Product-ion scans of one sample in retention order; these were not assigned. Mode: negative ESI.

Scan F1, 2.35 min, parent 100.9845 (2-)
> 20 %: m/z 56.9947	60.9921
5–20 %: m/z 58.9369	76.5875	77.9438	107.8799
≤ 5 %: m/z 61.9477	83.3241

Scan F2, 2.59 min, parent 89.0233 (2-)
> 20 %: m/z 89.0234
≤ 5 %: m/z 55.8211	58.3663	69.9886	71.0122	72.9158	77.9381	79.5643	80.6016	83.0951	83.2218	87.0076	91.3436	93.4266

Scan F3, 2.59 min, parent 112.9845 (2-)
> 20 %: m/z 68.9947
5–20 %: m/z 112.9846

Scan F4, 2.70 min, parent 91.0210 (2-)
> 20 %: m/z 74.9897	93.0003
5–20 %: m/z 59.9662	91.0211
≤ 5 %: m/z 75.9610

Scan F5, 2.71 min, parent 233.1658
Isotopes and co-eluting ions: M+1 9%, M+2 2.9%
> 20 %: m/z 233.1665
5–20 %: m/z 120.0811	215.1543
≤ 5 %: m/z 73.0942	77.9440	107.8794	146.0601	184.2247	205.1333

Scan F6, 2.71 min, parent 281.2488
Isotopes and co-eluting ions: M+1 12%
> 20 %: m/z 281.2490
≤ 5 %: m/z 96.9587

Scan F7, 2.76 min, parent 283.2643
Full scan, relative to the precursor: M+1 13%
> 20 %: m/z 283.2647
≤ 5 %: m/z 183.0119

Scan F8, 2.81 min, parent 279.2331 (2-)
> 20 %: m/z 279.2334
≤ 5 %: m/z 96.9589

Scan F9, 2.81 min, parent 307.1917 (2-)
> 20 %: m/z 245.1914	289.1816	307.1922
5–20 %: m/z 57.0335	87.0077	96.9593	135.0809

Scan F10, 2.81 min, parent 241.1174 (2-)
> 20 %: m/z 79.9563	241.1176
5–20 %: m/z 149.0601	229.0177	253.2170
≤ 5 %: m/z 175.0753	255.0332

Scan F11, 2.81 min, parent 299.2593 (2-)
> 20 %: m/z 299.2596
≤ 5 %: m/z 96.9589	119.0498	185.0068

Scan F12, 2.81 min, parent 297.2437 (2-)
> 20 %: m/z 183.0117	297.2431
5–20 %: m/z 79.9562	119.0493	185.1176	197.0275

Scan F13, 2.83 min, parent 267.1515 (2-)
> 20 %: m/z 267.1526
5–20 %: m/z 96.9591
≤ 5 %: m/z 79.9561	95.9513	287.1330	490.3122

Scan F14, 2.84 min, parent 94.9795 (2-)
> 20 %: m/z 76.9690	94.9796

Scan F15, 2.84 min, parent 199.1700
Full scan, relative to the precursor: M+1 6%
> 20 %: m/z 199.1702

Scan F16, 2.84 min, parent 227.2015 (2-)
> 20 %: m/z 227.2017
5–20 %: m/z 96.9591
≤ 5 %: m/z 76.2833	77.9433	77.9479	79.9561	86.3653	91.5332	95.9793	96.2307	98.9549	121.7900	184.2039	184.4878

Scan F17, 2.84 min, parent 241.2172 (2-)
> 20 %: m/z 79.9563	241.2174
5–20 %: m/z 149.0601	229.0180	253.2174
≤ 5 %: m/z 175.0757

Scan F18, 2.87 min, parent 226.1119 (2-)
> 20 %: m/z 96.9591	226.1123
≤ 5 %: m/z 79.9562	311.1321	355.2645

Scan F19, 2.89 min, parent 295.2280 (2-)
> 20 %: m/z 295.2284
5–20 %: m/z 195.1389	277.2177
≤ 5 %: m/z 79.9564	96.9593	171.1021	183.1388	185.1183	209.0272	255.1510

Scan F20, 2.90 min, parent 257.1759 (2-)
> 20 %: m/z 81.0336	83.0492
5–20 %: m/z 127.0394	257.1758
≤ 5 %: m/z 79.9564

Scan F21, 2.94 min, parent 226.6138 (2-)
> 20 %: m/z 96.9591	226.6140
≤ 5 %: m/z 79.9564	356.2675	357.2805

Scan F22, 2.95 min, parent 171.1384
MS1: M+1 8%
> 20 %: m/z 171.1386
≤ 5 %: m/z 107.8793

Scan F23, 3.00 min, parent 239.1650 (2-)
> 20 %: m/z 96.9591	239.1652
5–20 %: m/z 223.0285
≤ 5 %: m/z 59.0125	79.9560	95.9511	98.9550	107.8773	133.7690	156.0283	195.1392	267.1956	381.2103

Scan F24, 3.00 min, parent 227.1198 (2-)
> 20 %: m/z 227.1201
5–20 %: m/z 96.9591
≤ 5 %: m/z 79.9564	98.9550	313.1499	357.2794

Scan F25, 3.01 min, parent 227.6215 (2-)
> 20 %: m/z 227.6219
5–20 %: m/z 96.9591
≤ 5 %: m/z 79.9560	98.9551	314.1502	358.2813

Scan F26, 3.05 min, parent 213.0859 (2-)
> 20 %: m/z 79.9564	163.0760	213.0859	346.2157
5–20 %: m/z 183.1388
≤ 5 %: m/z 96.9591

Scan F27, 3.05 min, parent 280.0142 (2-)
> 20 %: m/z 118.9799
5–20 %: m/z 280.0146
≤ 5 %: m/z 74.9901

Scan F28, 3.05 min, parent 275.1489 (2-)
> 20 %: m/z 275.1479
5–20 %: m/z 96.9591
≤ 5 %: m/z 79.9563	95.9512	300.3759

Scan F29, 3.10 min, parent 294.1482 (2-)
> 20 %: m/z 124.0759	255.1507	257.1663	287.1404	289.1562	294.1478
5–20 %: m/z 79.9559	120.0808	231.6053	375.2307	376.2382	420.2294
≤ 5 %: m/z 96.9588	419.2207

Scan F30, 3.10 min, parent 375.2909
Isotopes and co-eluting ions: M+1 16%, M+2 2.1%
> 20 %: m/z 375.2912
≤ 5 %: m/z 79.9565	300.3296

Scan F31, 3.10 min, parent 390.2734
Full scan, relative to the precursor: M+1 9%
> 20 %: m/z 390.2741

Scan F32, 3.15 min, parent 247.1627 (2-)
> 20 %: m/z 247.1627
5–20 %: m/z 96.9592
≤ 5 %: m/z 59.0125	79.9564	86.3650	96.2288	115.0388	133.8098	211.1322	221.1950	238.1568	239.1664	265.1803	300.3726

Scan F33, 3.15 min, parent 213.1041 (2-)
> 20 %: m/z 79.9563	95.9513	96.9591	163.0760	213.1043	346.2148	367.1950
5–20 %: m/z 183.1386	219.0688	273.1176	287.1329	301.1491	382.2188
≤ 5 %: m/z 286.1240

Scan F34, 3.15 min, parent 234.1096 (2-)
> 20 %: m/z 234.1099
5–20 %: m/z 96.9591
≤ 5 %: m/z 79.9563	98.9546	164.0709	300.3272	327.1278	371.2592

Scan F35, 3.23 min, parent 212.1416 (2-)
> 20 %: m/z 212.1418
5–20 %: m/z 79.9561	96.9592
≤ 5 %: m/z 59.0129	68.0273	77.9399	84.2766	84.3044	86.0598	130.3348	133.7661	156.0119	169.1227	184.3399

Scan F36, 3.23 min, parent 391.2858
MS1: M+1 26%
> 20 %: m/z 391.2861
≤ 5 %: m/z 343.2651

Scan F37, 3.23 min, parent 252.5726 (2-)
> 20 %: m/z 79.9563	252.5729	262.1122
5–20 %: m/z 80.9641	425.1901
≤ 5 %: m/z 106.9799

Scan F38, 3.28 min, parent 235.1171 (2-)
> 20 %: m/z 235.1176
5–20 %: m/z 96.9591
≤ 5 %: m/z 79.9562	95.9514	98.9549	164.0715	165.0747	220.1476	329.1444

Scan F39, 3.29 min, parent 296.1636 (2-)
> 20 %: m/z 124.0760	296.1639	342.1591	467.2435
5–20 %: m/z 120.0812	135.0114	233.6214	257.1667	259.1820	289.1561	291.1719	343.1656	424.2614	468.2505

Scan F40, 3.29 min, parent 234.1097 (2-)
> 20 %: m/z 96.9591	234.1102
5–20 %: m/z 164.0711
≤ 5 %: m/z 79.9563	86.0601	98.0602	147.0445

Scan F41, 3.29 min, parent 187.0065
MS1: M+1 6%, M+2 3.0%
> 20 %: m/z 79.9563	107.0493	187.0069
5–20 %: m/z 80.9642

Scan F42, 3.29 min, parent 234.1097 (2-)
> 20 %: m/z 96.9591	234.1104
5–20 %: m/z 164.0712
≤ 5 %: m/z 79.9563	86.0602	91.0543	98.0601	147.0445	327.1270	371.2600

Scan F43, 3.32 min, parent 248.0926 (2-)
> 20 %: m/z 82.0288	164.0711	248.0935
5–20 %: m/z 100.0394	147.0444	186.0919
≤ 5 %: m/z 72.0077	116.0707

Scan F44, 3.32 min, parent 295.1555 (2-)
> 20 %: m/z 120.0810	124.0759	232.6137	253.1712	257.1664	295.1566
5–20 %: m/z 95.0364	109.0522	123.0680	245.1660	255.1508	287.1404	289.1562	291.1726

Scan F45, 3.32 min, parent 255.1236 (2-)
> 20 %: m/z 193.1231	255.1244
5–20 %: m/z 57.0335	149.0966	175.1122	237.1134
≤ 5 %: m/z 59.0128	96.9590	123.0804	135.0809	151.1119

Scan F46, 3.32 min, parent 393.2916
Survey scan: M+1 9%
> 20 %: m/z 393.2926
≤ 5 %: m/z 345.2737

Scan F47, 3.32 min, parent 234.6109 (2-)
> 20 %: m/z 96.9591	234.6114
≤ 5 %: m/z 79.9564	329.1430	372.2642

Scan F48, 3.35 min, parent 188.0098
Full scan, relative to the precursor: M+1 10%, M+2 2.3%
> 20 %: m/z 79.9563	108.0526	188.0099
5–20 %: m/z 107.0497
≤ 5 %: m/z 80.9641

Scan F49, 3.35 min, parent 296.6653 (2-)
> 20 %: m/z 124.0760	291.1718	296.6656
5–20 %: m/z 75.0078	120.0807	125.0796	134.0964	257.1663	259.1818	292.1758	342.1581	343.1625	425.2635	468.2476

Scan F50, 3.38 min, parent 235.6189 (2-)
> 20 %: m/z 235.6194
5–20 %: m/z 96.9592
≤ 5 %: m/z 79.9564	95.9515	98.9550	330.1473

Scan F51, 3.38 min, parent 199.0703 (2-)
> 20 %: m/z 79.9563	93.0336
5–20 %: m/z 163.0758

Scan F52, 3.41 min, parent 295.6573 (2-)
> 20 %: m/z 120.0810	124.0760	233.1162	257.1659	295.6577	342.1566
5–20 %: m/z 123.0684	125.0794	254.1755	258.1698	289.1566	291.1725	341.1520	467.2429

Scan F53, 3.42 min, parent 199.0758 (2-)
> 20 %: m/z 79.9563	93.0336	199.0758
5–20 %: m/z 163.0759	318.1841

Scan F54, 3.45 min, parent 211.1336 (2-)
> 20 %: m/z 211.1339
≤ 5 %: m/z 59.0128	79.7201	81.0331	86.0602	97.0647	123.0439	149.1324	167.0338	167.1070	167.1435	193.1233	209.1191

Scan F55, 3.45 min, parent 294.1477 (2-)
> 20 %: m/z 120.0810	123.0682	124.0760	253.1712	255.1508	287.1404	294.1485
5–20 %: m/z 95.0364	97.0159	232.6144	243.1507	256.1571	257.1671	289.1571

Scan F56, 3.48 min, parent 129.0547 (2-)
> 20 %: m/z 129.0549
≤ 5 %: m/z 70.4711	76.7645	77.9447	83.7045	83.7108	83.7480	83.7566	87.9313	92.4328	101.1907	107.8825	121.7860	144.6299

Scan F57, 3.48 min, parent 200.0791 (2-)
> 20 %: m/z 93.0336	94.0369	130.0865	200.0796
5–20 %: m/z 79.9564	81.9522	156.1019	156.1387

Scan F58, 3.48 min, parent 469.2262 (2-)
> 20 %: m/z 96.9591	469.2276
5–20 %: m/z 79.9563

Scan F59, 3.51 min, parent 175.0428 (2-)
> 20 %: m/z 68.9947	73.0107	112.9847

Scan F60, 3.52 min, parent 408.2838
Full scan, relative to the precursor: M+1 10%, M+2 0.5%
> 20 %: m/z 408.2846
≤ 5 %: m/z 69.0335

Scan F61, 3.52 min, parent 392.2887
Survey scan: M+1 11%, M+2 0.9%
> 20 %: m/z 392.2897

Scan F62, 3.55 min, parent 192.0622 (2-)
> 20 %: m/z 79.9563	149.0601	192.0624	304.1686
5–20 %: m/z 155.1071	229.0173

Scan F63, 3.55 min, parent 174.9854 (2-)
> 20 %: m/z 68.9947	73.0107	112.9847

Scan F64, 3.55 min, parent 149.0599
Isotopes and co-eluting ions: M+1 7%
> 20 %: m/z 149.0602
≤ 5 %: m/z 105.0701

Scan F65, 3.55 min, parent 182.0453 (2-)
> 20 %: m/z 108.0445	138.0553	182.0455

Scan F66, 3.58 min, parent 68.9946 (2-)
> 20 %: m/z 68.9947

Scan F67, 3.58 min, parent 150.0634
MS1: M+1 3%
> 20 %: m/z 150.0636
≤ 5 %: m/z 108.0440

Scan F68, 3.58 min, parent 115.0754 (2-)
> 20 %: m/z 68.9947	115.0755

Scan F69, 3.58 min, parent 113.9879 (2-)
> 20 %: m/z 68.9947	69.9980
5–20 %: m/z 113.9879

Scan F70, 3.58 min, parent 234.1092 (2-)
> 20 %: m/z 96.9591	234.1099
≤ 5 %: m/z 79.9565

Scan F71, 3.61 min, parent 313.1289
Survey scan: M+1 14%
> 20 %: m/z 75.0077	313.1302
≤ 5 %: m/z 72.9922

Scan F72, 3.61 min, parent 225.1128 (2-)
> 20 %: m/z 59.0128	225.1131
5–20 %: m/z 165.0914

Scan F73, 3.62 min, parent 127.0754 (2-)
> 20 %: m/z 127.0756
≤ 5 %: m/z 71.0125

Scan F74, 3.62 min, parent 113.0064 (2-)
> 20 %: m/z 68.9947

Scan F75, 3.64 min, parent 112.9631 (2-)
> 20 %: m/z 68.9947

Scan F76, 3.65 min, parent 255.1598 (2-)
> 20 %: m/z 255.1603
5–20 %: m/z 237.1499	246.1552
≤ 5 %: m/z 76.5957	83.7563	83.9997	92.0429	96.9585	111.0802	193.1228	193.1598	211.1706	233.1645	300.3283

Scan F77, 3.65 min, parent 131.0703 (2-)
> 20 %: m/z 85.0649	131.0706
5–20 %: m/z 69.0335

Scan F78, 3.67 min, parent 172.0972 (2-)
> 20 %: m/z 130.0865	172.0967
≤ 5 %: m/z 116.0704	128.1074

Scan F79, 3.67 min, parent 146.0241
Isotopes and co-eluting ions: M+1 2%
> 20 %: m/z 146.0241

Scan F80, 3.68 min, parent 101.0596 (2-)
> 20 %: m/z 101.0598
5–20 %: m/z 56.9946	60.9917
≤ 5 %: m/z 54.1248	70.6941	76.2035	76.3460	77.8263	77.9404	79.6434	83.2292	86.3608	91.3394	107.8769

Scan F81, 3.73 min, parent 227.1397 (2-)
> 20 %: m/z 59.0128	114.0551	227.1423
5–20 %: m/z 82.0652
≤ 5 %: m/z 112.0755	183.1381

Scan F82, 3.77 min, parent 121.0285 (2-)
> 20 %: m/z 121.0286
≤ 5 %: m/z 91.0175	92.0257	93.0335	95.0123	108.0207

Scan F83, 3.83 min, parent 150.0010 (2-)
> 20 %: m/z 150.0013
≤ 5 %: m/z 122.0060

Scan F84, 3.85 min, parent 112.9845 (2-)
> 20 %: m/z 68.9947
5–20 %: m/z 112.9846

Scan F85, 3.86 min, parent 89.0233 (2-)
> 20 %: m/z 89.0234
≤ 5 %: m/z 67.6181	70.4648	70.4838	71.0127	76.6765	76.6818	76.7146	76.7265	80.1747	83.8425	83.8610	87.0072	96.2194

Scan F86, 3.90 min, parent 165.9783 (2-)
> 20 %: m/z 165.9786
5–20 %: m/z 57.9746	79.9564	134.0062	148.0479
≤ 5 %: m/z 102.0341	108.0445	120.0526

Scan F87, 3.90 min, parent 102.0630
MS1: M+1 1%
> 20 %: m/z 102.0632
≤ 5 %: m/z 55.0811	73.0101	77.9384

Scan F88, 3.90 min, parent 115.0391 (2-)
> 20 %: m/z 58.9316	60.0156	67.1470	68.9943	70.6929	72.5655	76.5425	77.9379	80.1472	86.3564	92.3463	107.8743	115.0386	133.5316

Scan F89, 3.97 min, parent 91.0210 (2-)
> 20 %: m/z 74.9897	93.0004
5–20 %: m/z 59.9662	75.9612	91.0211

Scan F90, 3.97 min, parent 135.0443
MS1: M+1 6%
> 20 %: m/z 72.0856	73.9448	74.0013	87.1087	88.0402	91.0539	107.8800	135.0446

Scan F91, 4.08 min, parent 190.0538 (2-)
> 20 %: m/z 110.0319	142.0503	148.0431	190.0540
5–20 %: m/z 84.0445	98.0602	112.0395

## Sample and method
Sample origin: Homo sapiens
Acquired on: Thermo Q Exactive HF hybrid Orbitrap
Preparation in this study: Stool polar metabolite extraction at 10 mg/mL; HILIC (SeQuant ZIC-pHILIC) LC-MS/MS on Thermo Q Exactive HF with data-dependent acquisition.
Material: feces
Clinical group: peanut allergic
Sample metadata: allergic infant: Allergic 8 yrs; chromatography: HILIC; SeQuant ZIC-pHILIC (150 x 2.1 mm,5um)
Project: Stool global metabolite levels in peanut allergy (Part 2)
